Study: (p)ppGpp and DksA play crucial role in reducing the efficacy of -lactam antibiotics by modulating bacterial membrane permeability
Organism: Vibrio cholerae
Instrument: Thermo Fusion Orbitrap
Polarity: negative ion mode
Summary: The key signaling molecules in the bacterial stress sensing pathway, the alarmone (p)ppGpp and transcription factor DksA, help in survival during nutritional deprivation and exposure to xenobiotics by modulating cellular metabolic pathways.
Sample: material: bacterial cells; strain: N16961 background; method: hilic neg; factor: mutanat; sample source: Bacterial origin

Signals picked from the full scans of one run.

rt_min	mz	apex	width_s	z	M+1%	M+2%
6.40	610.0115	3.5e4	7	-	-	-
6.40	512.0343	3.5e4	7	-	-	-
6.40	558.1820	2.2e4	7	-	-	-
6.40	545.9355	1.8e4	7	-	-	-
6.40	410.0026	1.5e4	7	-	-	-
6.40	287.9815	1.3e4	9	-	-	-
6.40	296.0518	1.3e4	7	-	-	-
6.40	745.9447	1.1e4	7	-	-	-
6.40	334.0077	1.1e4	7	-	-	-
6.40	647.9678	1.0e4	7	-	-	-
6.40	574.9354	8.6e3	12	-	-	-
6.40	99.0086	7.9e3	51	-	-	-
6.40	710.8680	5.8e3	9	-	-	-
6.40	127.0399	5.7e3	51	-	-	-
6.40	356.0156	5.4e3	11	-	-	-
6.43	530.8884	3.6e4	16	-	-	-
6.43	628.8654	2.8e4	16	-	-	-
6.43	726.8425	2.0e4	11	-	-	-
6.43	498.1610	1.3e4	9	-	-	-
6.43	432.9114	1.2e4	20	-	-	-
6.43	271.1049	1.1e4	7	-	-	-
6.43	612.8912	9.4e3	16	-	-	-
6.43	387.0925	8.7e3	7	-	-	-
6.43	636.9747	6.3e3	12	-	-	-
6.46	425.0809	5.4e4	9	-	-	-
6.46	514.9143	1.5e4	18	-	-	-
6.46	439.0964	1.3e4	5	-	-	-
6.46	564.7896	1.3e4	14	-	-	-
6.46	764.7979	1.1e4	11	-	-	-
6.46	802.7544	9.9e3	7	-	-	-
6.46	650.8475	9.7e3	11	-	-	-
6.46	748.8242	8.3e3	11	-	-	-
6.46	452.9142	7.9e3	20	-	-	-
6.46	426.0224	7.9e3	32	-	-	-
6.46	282.2521	7.7e3	46	-	-	-
6.46	568.8443	7.2e3	7	-	-	-
6.46	246.9502	7.0e3	21	-	-	-
6.46	87.0449	6.7e3	51	-	-	-
6.46	265.1481	6.4e3	37	-	-	-
6.46	532.8864	6.1e3	14	-	-	-
6.46	474.2217	6.0e3	43	-	-	-
6.46	166.0226	5.1e3	14	-	-	-
6.46	144.0664	5.0e3	46	-	-	-
6.49	368.8354	4.5e4	16	-	-	-
6.49	178.9726	3.7e4	34	-	-	-
6.49	318.1309	3.3e4	9	-	-	-
6.49	428.8565	2.9e4	23	-	-	-
6.49	466.8124	2.7e4	16	-	-	-
6.49	504.7684	2.0e4	12	-	-	-
6.49	214.8919	2.0e4	20	-	-	-
6.49	666.8217	1.9e4	11	-	-	-
6.49	136.8916	1.9e4	57	-	-	-
6.49	474.9218	1.6e4	23	-	-	-
6.49	468.8880	1.6e4	23	-	-	-
6.49	216.9285	1.6e4	21	-	-	-
6.49	602.7458	1.4e4	12	-	-	-
6.49	312.8690	1.1e4	14	-	-	-
6.49	640.7014	1.0e4	7	-	-	-
6.49	269.2488	9.9e3	58	-	-	-
6.49	604.8214	9.5e3	12	-	-	-
6.49	586.7714	9.2e3	11	-	-	-
6.49	350.8248	9.2e3	11	-	-	-
6.49	228.0279	8.7e3	34	-	-	-
6.49	196.9447	8.2e3	27	-	-	-
6.49	624.7274	7.6e3	9	-	-	-
6.49	198.9179	7.4e3	18	-	-	-
6.49	252.0393	6.9e3	21	-	-	-
6.49	435.2697	6.8e3	60	-	-	-
6.49	267.0737	6.7e3	65	-	-	-
6.49	470.8852	6.7e3	21	-	-	-
6.49	103.0399	5.9e3	44	-	-	-
6.49	572.8989	5.8e3	12	-	-	-
6.49	163.0399	5.0e3	46	-	-	-
6.52	157.1232	3.7e4	72	-	-	-
6.52	352.8617	1.7e4	39	-	-	-
6.52	180.9309	1.7e4	25	-	-	-
6.52	488.7945	1.5e4	11	-	-	-
6.52	220.9711	1.4e4	35	-	-	-
6.52	464.7501	9.3e3	12	-	-	-
6.52	406.7913	9.3e3	11	-	-	-
6.52	480.7240	9.2e3	12	-	-	-
6.52	135.8946	7.8e3	58	-	-	-
6.52	234.9006	7.6e3	16	-	-	-
6.52	276.9499	7.4e3	35	-	-	-
6.52	288.8246	6.9e3	12	-	-	-
6.52	542.7243	6.5e3	9	-	-	-
6.52	157.0507	5.7e3	21	-	-	-
6.52	738.6788	5.5e3	9	-	-	-
6.52	141.0920	5.2e3	43	-	-	-
6.52	496.9040	4.8e3	18	-	-	-
6.55	108.9018	5.2e4	9	-	-	-
6.55	306.8352	3.6e4	27	-	-	-
6.55	314.9057	2.6e4	30	-	-	-
6.55	442.7681	2.3e4	14	-	-	-
6.55	444.7657	1.4e4	12	-	-	-
6.55	512.8778	1.3e4	12	-	-	-
6.55	268.8794	1.2e4	25	-	-	-
6.55	578.7010	1.1e4	12	-	-	-
6.55	332.8779	1.1e4	16	-	-	-
6.55	562.7271	9.8e3	11	-	-	-
6.55	610.8549	8.0e3	9	-	-	-
6.55	366.8564	7.8e3	35	-	-	-
6.55	156.9252	7.6e3	18	-	-	-
6.55	194.9058	7.1e3	28	-	-	-
6.55	244.8349	7.1e3	11	-	-	-
6.55	418.7237	6.7e3	23	-	-	-
6.55	294.1794	6.4e3	37	-	-	-
6.55	516.7007	6.4e3	14	-	-	-
6.55	118.0409	6.3e3	53	-	-	-
6.55	78.9187	6.0e3	12	-	-	-
6.55	360.9710	5.9e3	30	-	-	-
6.55	502.7242	5.7e3	30	-	-	-
6.55	270.0033	5.4e3	21	-	-	-
6.55	169.0869	5.3e3	25	-	-	-
6.55	564.7246	5.2e3	7	-	-	-
6.55	482.7217	5.2e3	9	-	-	-
6.58	376.9449	3.1e4	37	-	-	-
6.58	172.8990	2.1e4	27	-	-	-
6.58	154.9281	1.8e4	34	-	-	-
6.58	94.9249	1.8e4	34	-	-	-
6.58	426.7940	1.6e4	14	-	-	-
6.58	388.8384	1.5e4	34	-	-	-
6.58	406.8098	1.4e4	34	-	-	-
6.58	382.7652	1.4e4	28	-	-	-
6.58	364.7939	1.3e4	30	-	-	-
6.58	380.7678	1.3e4	27	-	-	-
6.58	292.8587	1.0e4	30	-	-	-
6.58	135.0311	9.9e3	76	-	-	-
6.58	266.8169	8.9e3	32	-	-	-
6.58	390.9009	8.5e3	51	-	-	-
6.58	284.7881	8.4e3	32	-	-	-
6.58	112.0232	8.1e3	67	-	-	-
6.58	390.8174	7.9e3	16	-	-	-
6.58	390.8358	7.6e3	32	-	-	-
6.58	112.8959	6.8e3	28	-	-	-
6.58	274.1776	6.7e3	7	-	-	-
6.58	119.0249	5.5e3	41	-	-	-
6.58	270.8767	5.4e3	7	-	-	-
6.58	450.8776	5.1e3	27	-	-	-
6.58	112.9991	5.0e3	37	-	-	-
6.58	526.7691	5.0e3	30	-	-	-
6.61	404.8123	2.5e4	34	-	-	-
6.61	250.1329	2.4e4	7	-	-	-
6.61	290.8613	2.1e4	35	-	-	-
6.61	92.9278	2.0e4	34	-	-	-
6.61	308.8326	1.8e4	16	-	-	-
6.61	130.9572	1.2e4	11	-	-	-
6.61	450.8386	1.2e4	39	-	-	-
6.61	282.7908	1.2e4	27	-	-	-
6.61	328.8173	8.5e3	34	-	-	-
6.61	366.7912	8.5e3	28	-	-	-
6.61	316.8640	7.6e3	46	-	-	-
6.61	540.7452	7.3e3	32	-	-	-
6.61	215.0099	6.2e3	44	-	-	-
6.61	518.6982	5.9e3	19	-	-	-
6.61	244.1668	5.9e3	14	-	-	-
6.61	136.0402	5.7e3	39	-	-	-
6.61	466.7475	5.3e3	9	-	-	-
6.61	246.8320	5.2e3	7	-	-	-
6.61	372.8645	5.1e3	9	-	-	-
6.64	143.9154	8.9e3	41	-	-	-
6.64	213.1496	6.0e3	39	-	-	-
6.64	312.1722	5.6e3	35	-	-	-
6.64	241.1811	5.3e3	44	-	-	-
6.67	391.0211	9.1e3	51	-	-	-
6.67	213.1861	6.3e3	58	-	-	-
6.67	248.1738	5.1e3	16	-	-	-
6.70	637.1158	2.8e4	7	-	-	-
6.70	699.1163	2.7e4	7	1	20	-
6.70	383.1197	2.4e4	7	-	-	-
6.70	443.1409	2.1e4	7	-	-	-
6.70	675.0719	2.1e4	9	-	-	-
6.70	425.1304	2.0e4	7	-	-	-
6.70	737.0723	2.0e4	7	-	-	-
6.70	613.0714	1.8e4	7	-	-	-
6.70	221.0667	1.6e4	9	-	-	-
6.70	176.8433	1.4e4	43	-	-	-
6.70	577.0948	1.2e4	7	-	-	-
6.70	713.0277	1.2e4	7	-	-	-
6.70	615.0681	1.2e4	5	-	-	-
6.70	759.1372	1.1e4	7	-	-	-
6.70	735.0932	1.0e4	7	-	-	-
6.70	677.0681	7.8e3	7	-	-	-
6.70	721.0982	6.1e3	7	-	-	-
6.70	257.2399	4.9e3	32	-	-	-
6.73	420.2507	5.8e3	37	-	-	-
6.73	173.0818	5.4e3	32	-	-	-
6.73	121.0391	5.2e3	46	-	-	-
6.73	156.0012	4.8e3	35	-	-	-
6.76	178.8429	1.5e4	41	-	-	-
6.76	345.1782	1.3e4	7	-	-	-
6.76	150.0018	1.2e4	122	-	-	-
6.76	145.0869	1.1e4	94	-	-	-
6.76	91.0300	1.1e4	65	-	-	-
6.76	480.7424	7.2e3	32	-	-	-
6.76	102.9566	5.2e3	34	-	-	-
6.79	129.0556	3.5e4	138	-	-	-
6.79	159.9652	1.3e4	35	-	-	-
6.79	297.2437	1.1e4	140	-	-	-
6.79	478.7450	7.5e3	25	-	-	-
